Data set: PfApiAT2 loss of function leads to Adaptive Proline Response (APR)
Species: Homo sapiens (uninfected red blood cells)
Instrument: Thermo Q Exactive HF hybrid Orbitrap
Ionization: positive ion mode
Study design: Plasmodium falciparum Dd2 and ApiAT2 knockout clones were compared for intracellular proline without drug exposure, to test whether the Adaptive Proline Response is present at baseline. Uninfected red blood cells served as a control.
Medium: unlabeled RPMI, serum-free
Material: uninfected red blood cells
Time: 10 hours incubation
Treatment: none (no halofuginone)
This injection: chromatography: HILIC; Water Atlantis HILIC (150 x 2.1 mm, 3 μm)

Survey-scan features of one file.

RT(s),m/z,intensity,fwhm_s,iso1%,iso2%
369,144.982,1.1e7,5,4,43
369,74.096,8.3e6,3,-,-
371,126.022,4.1e6,6,2,-
372,74.096,8.6e6,1,-,-
376,74.096,9.3e6,2,-,-
381,74.096,9.8e6,1,-,-
384,74.096,1.1e7,2,-,-
387,74.096,1.1e7,1,-,-
389,74.096,1.3e7,3,-,-
389,102.128,2.3e6,11,9,-
389,124.087,5.6e6,13,-,-
390,158.027,6.1e6,9,-,-
391,74.096,1.3e7,2,5,-
392,101.071,2.2e6,3,-,-
394,74.096,8.4e6,2,-,-
394,115.070,3.0e6,2,-,-
394,74.096,1.0e7,4,-,-
394,766.573,4.2e6,3,46,-
396,115.070,4.3e6,2,2,-
396,114.066,9.4e7,4,0,-
396,227.125,2.3e6,3,-,-
396,794.604,3.6e6,4,48,-
396,796.619,2.8e6,3,47,13
397,782.568,6.0e7,3,50,-
397,86.951,2.7e6,2,-,-
398,74.096,6.5e6,4,-,-
398,780.552,5.8e6,3,47,-
398,768.588,5.5e6,4,52,-
398,188.070,5.4e6,4,12,-
398,205.097,5.4e6,4,12,-
398,86.951,2.6e6,2,-,-
399,428.373,1.2e7,3,30,5
399,742.573,2.9e6,3,49,-
399,786.598,7.3e7,3,46,-
399,784.583,4.0e7,3,49,-
399,87.399,3.1e6,3,-,-
400,74.096,4.2e6,2,-,-
401,84.508,4.1e6,2,-,-
401,426.357,1.9e7,4,27,-
401,760.582,1.1e8,4,43,11
401,84.508,4.7e6,2,-,-
403,758.567,1.6e8,4,47,-
403,84.284,7.2e6,3,-,-
403,756.552,5.2e6,5,49,-
403,84.396,3.3e6,3,-,-
403,84.283,3.2e6,2,-,-
403,763.596,3.0e6,5,22,4
403,84.508,2.9e6,2,-,-
403,746.604,2.6e6,3,41,-
404,158.027,5.6e6,3,-,-
405,732.553,2.7e7,3,46,-
405,424.341,1.4e7,3,28,2
405,734.568,4.3e7,3,44,11
405,730.537,3.5e6,2,42,-
405,74.096,1.0e7,3,-,-
406,74.096,1.1e7,2,-,-
406,74.096,1.3e7,1,-,-
407,400.341,3.7e7,3,25,3
407,334.310,9.9e6,33,23,3
407,706.537,6.9e6,3,44,10
407,616.176,5.6e6,10,36,8
407,147.076,3.5e6,8,5,-
408,398.326,2.5e6,4,26,-
409,158.027,5.8e6,16,-,-
409,124.087,5.0e6,8,7,-
409,284.331,2.2e6,32,21,-
409,128.131,2.6e6,1,-,-
409,74.096,2.0e7,4,4,-
409,260.106,6.1e6,5,11,1
410,128.131,4.8e6,1,-,-
411,166.086,5.4e6,4,9,-
411,120.081,2.5e6,4,9,-
411,173.130,2.5e6,4,-,-
411,174.136,2.4e7,4,9,-
411,128.131,8.0e6,3,9,-
413,372.310,2.6e6,3,23,3
414,147.076,3.1e6,2,-,-
414,130.159,5.2e6,20,-,-
415,74.096,2.6e7,5,5,-
415,138.128,1.4e7,6,10,1
415,101.071,3.0e6,13,-,-
415,147.076,2.3e6,4,-,-
417,186.222,5.2e7,32,13,-
417,74.096,2.6e7,5,-,-
417,182.081,4.9e6,4,10,-
418,146.165,9.7e6,13,8,-
418,203.223,3.5e6,8,-,-
418,124.087,3.8e6,6,7,-
420,292.132,5.0e6,5,12,5
420,187.225,5.6e6,9,-,-
421,74.096,2.3e7,2,4,-
422,74.096,1.7e7,3,-,-
424,158.027,4.6e6,2,-,-
425,158.027,4.7e6,2,-,-
425,74.096,1.7e7,2,-,-
425,86.096,2.8e6,2,-,-
425,787.666,3.1e6,4,48,12
426,146.165,4.6e6,1,1,-
426,132.102,7.8e6,4,6,1
426,785.652,6.0e6,4,48,-
427,74.096,2.6e7,2,0,-
427,165.113,2.8e6,2,-,-
428,74.096,2.7e7,1,-,-
428,158.027,5.5e6,7,-,-
428,74.096,3.1e7,1,-,-
430,146.165,8.0e6,5,-,-
430,74.096,4.4e7,2,-,-
431,165.113,4.4e6,4,-,-
431,74.096,4.6e7,4,5,-
431,150.058,2.4e6,3,-,-
433,165.113,5.0e6,3,9,-
433,132.102,1.0e7,4,6,-
433,731.605,9.4e6,3,45,11
433,729.590,5.0e6,3,47,-
434,86.096,4.2e6,3,6,-
434,158.027,5.1e6,7,-,-
436,74.096,1.4e7,2,-,-
436,90.977,3.2e6,1,-,-
437,703.573,5.7e7,4,44,11
437,78.174,2.6e6,3,-,-
437,165.113,2.3e6,4,-,-
438,184.073,2.4e6,4,5,-
438,725.555,1.9e7,5,42,10
438,793.543,4.8e6,5,46,-
438,701.558,4.2e6,3,46,-
439,158.964,2.7e7,2,-,-
439,146.165,2.3e6,2,-,-
439,90.977,3.7e7,1,-,-
440,247.144,4.6e6,3,17,-
440,723.540,2.6e6,4,52,-
441,158.964,9.0e7,2,-,-
441,74.096,3.8e6,2,-,-
441,269.126,1.4e7,2,14,-
441,697.524,2.6e6,3,39,9
441,430.913,5.3e7,8,-,-
441,362.926,4.9e7,9,6,2
441,498.901,2.8e7,8,-,-
441,566.888,2.2e7,8,9,3
441,634.875,1.5e7,8,11,-
441,702.862,1.4e7,8,11,-
441,770.849,1.1e7,8,14,-
441,736.856,2.6e6,6,-,-
442,226.951,3.4e8,9,3,1
442,90.977,1.3e8,9,1,-
442,294.938,1.6e7,9,5,-
443,236.071,8.6e6,8,10,-
443,158.964,1.1e8,7,2,1
443,431.916,3.5e6,9,39,-
443,499.904,2.3e6,8,39,-
448,102.128,2.4e7,2,-,-
448,74.096,9.7e6,2,-,-
449,158.027,3.8e6,5,-,-
449,102.128,3.8e7,4,7,-
449,165.113,2.7e6,2,-,-
449,146.165,2.3e6,6,-,-
450,90.977,3.2e7,3,-,-
450,74.096,1.7e7,2,4,-
452,74.096,2.0e7,2,-,-
452,142.948,3.8e6,1,-,-
452,118.086,2.6e6,2,-,-
453,74.096,2.0e7,1,5,-
453,162.050,3.2e6,3,6,-
453,72.081,2.9e6,3,5,-
453,118.086,3.3e6,1,7,-
454,170.100,5.7e6,2,5,1
454,126.137,9.0e6,4,5,1
454,80.131,4.4e6,3,5,-
454,164.930,1.3e7,6,-,-
454,334.310,7.4e6,149,-,-
454,232.917,2.9e6,5,2,-
455,74.096,2.2e7,2,-,-
456,142.948,1.9e7,5,-,-
456,262.907,5.0e6,4,-,-
456,165.113,4.5e6,4,9,-
457,74.096,2.6e7,3,5,-
457,158.027,6.3e6,16,-,-
457,130.159,4.7e6,9,9,-
457,186.222,5.8e7,12,13,1
458,118.123,4.3e6,4,7,-
458,74.096,2.2e7,3,-,-
459,180.904,5.4e6,2,-,-
459,158.922,4.1e6,3,-,-
460,196.878,7.3e6,2,-,-
460,174.896,8.7e6,3,-,-
461,104.107,2.2e6,1,-,-
461,212.852,2.1e7,8,-,-
461,274.873,1.2e7,8,4,22
461,214.850,4.8e6,8,-,-
461,190.912,3.7e6,10,3,15
461,296.813,2.7e6,6,-,-
461,380.774,2.6e6,6,-,-
461,442.796,2.3e6,6,8,-
462,544.730,3.7e6,4,7,22
462,374.808,3.2e6,4,4,33
463,124.923,1.8e7,6,1,4
463,252.045,3.7e6,7,-,-
463,122.925,1.2e8,6,-,-
463,206.886,5.5e7,5,-,-
463,290.847,5.4e7,5,4,28
463,208.884,1.2e7,5,-,-
463,542.731,8.3e6,4,7,-
463,458.770,7.6e6,4,-,-
463,460.768,3.4e6,4,-,-
465,104.107,1.1e7,5,-,-
465,562.326,1.0e7,4,27,-
465,74.096,9.8e6,4,-,-
465,524.371,5.9e6,4,29,6
467,74.096,1.3e7,2,-,-
468,560.311,3.5e6,3,31,-
468,522.355,2.5e6,3,28,-
469,74.096,1.7e7,4,-,-
469,158.027,5.6e6,6,-,-
471,496.339,4.4e7,3,-,-
471,534.296,2.9e7,4,26,7
471,104.107,1.2e7,3,6,-
472,184.090,3.7e6,2,-,-
472,497.343,1.2e7,3,-,-
472,518.322,4.4e6,3,26,-
472,174.896,2.3e6,3,-,-
473,74.096,1.9e7,2,-,-
473,246.170,7.4e6,5,14,1
473,184.090,6.0e6,3,8,4
474,74.096,2.1e7,2,5,-
475,158.027,6.2e6,5,-,-
476,74.096,2.1e7,1,-,-
476,165.967,2.9e6,3,4,16
476,90.055,4.2e6,4,4,-
476,84.911,3.5e6,2,-,-
477,74.096,2.1e7,3,-,-
478,74.096,2.1e7,1,5,-
478,84.911,4.0e6,2,-,-
479,308.090,3.7e7,4,11,4
479,330.072,8.0e6,4,11,4
479,346.046,6.0e6,4,10,10
480,74.096,2.0e7,2,-,-
481,90.091,2.2e6,3,-,-
482,74.096,2.0e7,1,-,-
482,74.096,2.1e7,1,-,-
483,74.096,2.2e7,2,-,-
483,239.106,4.3e6,3,-,-
483,130.159,5.0e6,18,-,-
484,133.061,2.3e6,3,-,-
485,74.096,2.2e7,1,5,-
486,74.096,2.4e7,3,-,-
486,102.128,2.6e6,20,-,-
486,133.061,2.5e6,3,-,-
487,158.027,7.0e6,20,-,-
488,232.154,1.7e7,4,12,1
490,207.014,4.0e6,5,5,7
490,222.988,2.9e6,6,-,-
490,147.076,2.9e7,4,5,1
490,130.050,2.4e7,4,5,1
490,169.058,7.1e6,2,6,-
490,185.032,4.7e6,3,7,8
490,191.040,3.4e6,4,5,-
492,74.096,2.2e7,2,4,-
492,76.076,8.4e6,2,-,-
493,102.128,2.3e6,4,-,-
494,74.096,2.2e7,2,-,-
494,76.076,1.1e7,3,3,-
494,130.159,4.5e6,2,-,-
495,116.071,6.8e7,4,6,-
495,70.065,6.6e6,3,-,-
496,203.139,2.0e7,4,10,1
497,74.096,2.3e7,2,-,-
498,102.128,2.2e6,1,-,-
498,74.096,2.3e7,1,-,-
498,247.166,2.1e8,10,13,1
498,124.087,4.9e7,10,7,-
498,130.159,4.5e6,6,-,-
498,248.163,4.3e6,10,15,-
499,104.107,1.1e7,2,-,-
499,186.112,8.5e6,4,9,-
500,158.027,7.7e6,33,-,-
500,132.077,2.6e6,1,-,-
500,104.107,2.7e7,1,-,-
500,74.096,2.3e7,3,-,-
501,104.107,4.7e7,1,-,-
501,137.071,2.5e6,2,-,-
501,130.159,4.5e6,3,-,-
502,230.096,5.7e6,4,-,-
503,74.096,2.1e7,2,-,-
503,137.071,3.4e6,3,9,-
503,104.107,2.0e8,2,7,-
503,190.107,4.6e6,3,9,-
504,136.048,2.3e6,1,-,-
504,74.096,1.8e7,1,-,-
505,74.096,1.8e7,3,-,-
505,104.107,2.7e8,4,-,-
505,90.055,3.7e6,2,-,-
506,105.110,1.5e7,2,-,-
506,133.074,3.9e6,1,-,-
506,132.071,2.7e6,3,-,-
506,219.142,9.4e6,4,-,-
506,285.128,8.0e6,4,-,-
506,136.048,8.0e6,3,5,-
507,133.074,4.7e6,2,-,-
507,114.066,2.8e6,3,7,-
508,132.077,4.4e8,5,4,-
508,218.138,8.9e7,4,-,-
508,154.058,2.4e7,4,5,-
508,74.096,2.0e7,2,-,-
508,170.032,1.7e7,6,4,8
508,136.048,8.9e6,1,-,-
508,263.146,7.6e6,4,8,-
508,90.055,5.7e6,3,4,-
509,74.096,2.5e7,3,-,-
509,176.103,3.3e6,4,-,-
509,159.076,2.7e6,4,-,-
510,133.080,4.0e6,1,-,-
510,160.133,1.5e8,4,9,-
510,130.159,5.1e6,7,-,-
512,130.159,5.3e6,2,-,-
512,102.128,2.3e6,6,-,-
512,74.096,2.4e7,2,-,-
512,160.097,8.7e6,2,-,-
513,74.096,2.5e7,2,-,-
514,160.097,1.2e7,2,7,1
514,198.053,2.5e6,4,8,7
515,74.096,2.6e7,1,-,-
515,104.107,3.3e6,2,-,-
516,102.128,2.3e6,2,-,-
519,74.096,2.6e7,4,-,-
521,74.096,2.7e7,5,4,-
521,262.128,7.4e6,3,-,-
523,172.133,3.0e6,2,-,-
524,130.159,6.8e6,14,-,-
524,152.036,3.8e6,2,10,7
524,151.035,3.1e7,5,4,14
524,74.096,2.9e7,2,4,-
524,110.009,1.9e7,5,12,15
524,102.128,2.5e6,3,-,-
525,169.046,3.0e6,7,-,-
525,128.019,1.9e7,6,3,14
525,187.225,1.0e7,61,-,-
525,241.999,4.1e6,5,20,23
525,129.066,3.8e6,4,5,-
525,265.015,2.6e6,4,31,25
525,129.020,2.3e6,5,11,-
526,172.133,7.6e6,4,-,-
526,176.128,7.5e6,4,8,-
529,204.123,6.0e8,4,10,1
529,145.049,2.6e6,4,9,-
529,226.105,2.4e6,3,12,-
531,262.165,9.6e6,3,13,2
531,74.096,2.3e7,2,5,-
532,151.035,5.2e6,3,-,-
532,128.019,3.9e6,4,-,-
533,187.225,9.7e6,8,-,-
533,130.159,6.3e6,8,-,-
533,125.986,3.1e6,1,-,-
533,102.128,2.5e6,6,-,-
534,146.117,2.7e8,5,8,-
535,125.986,6.3e6,2,-,-
536,162.112,2.8e8,2,-,-
536,118.086,7.0e6,2,-,-
537,125.986,8.9e6,2,-,-
537,147.121,6.7e6,2,-,-
537,143.997,2.7e6,15,-,-
537,162.112,5.2e8,1,-,-
537,118.086,1.1e7,1,-,-
538,125.986,9.7e6,4,4,-
538,167.013,4.3e6,7,-,-
538,84.960,3.2e6,8,-,-
538,248.149,2.7e6,5,13,-
538,74.096,2.0e7,1,-,-
538,164.116,3.5e6,5,-,-
538,184.094,3.3e6,5,8,-
538,102.128,2.2e6,4,-,-
540,162.112,6.7e8,4,7,-
540,188.128,2.1e7,5,10,-
540,163.109,2.4e6,5,-,-
541,74.096,2.1e7,3,4,-
542,138.055,3.0e6,4,-,-
543,118.086,1.5e8,2,6,-
543,74.096,2.2e7,2,4,-
543,102.128,2.4e6,4,-,-
545,125.986,8.2e6,2,-,-
545,131.118,3.5e6,4,6,-
545,118.082,2.5e6,2,-,-
546,74.096,1.8e7,2,-,-
547,177.135,6.1e6,6,6,-
548,118.087,7.4e8,5,5,-
548,257.147,1.4e7,3,12,-
548,140.068,1.2e7,5,6,-
548,156.042,8.5e6,5,5,-
548,125.986,7.8e6,5,-,-
548,235.165,7.2e6,3,10,-
548,119.090,3.2e7,1,-,-
549,162.112,1.5e7,2,-,-
550,74.096,2.1e7,2,-,-
550,119.090,1.5e7,1,-,-
552,125.986,4.9e6,2,-,-
553,163.133,2.3e6,73,-,-
553,102.128,2.3e6,6,-,-
553,125.986,4.5e6,2,-,-
554,74.096,2.1e7,2,-,-
554,130.159,7.0e6,15,-,-
555,74.096,2.4e7,2,-,-
555,74.096,2.0e7,1,-,-
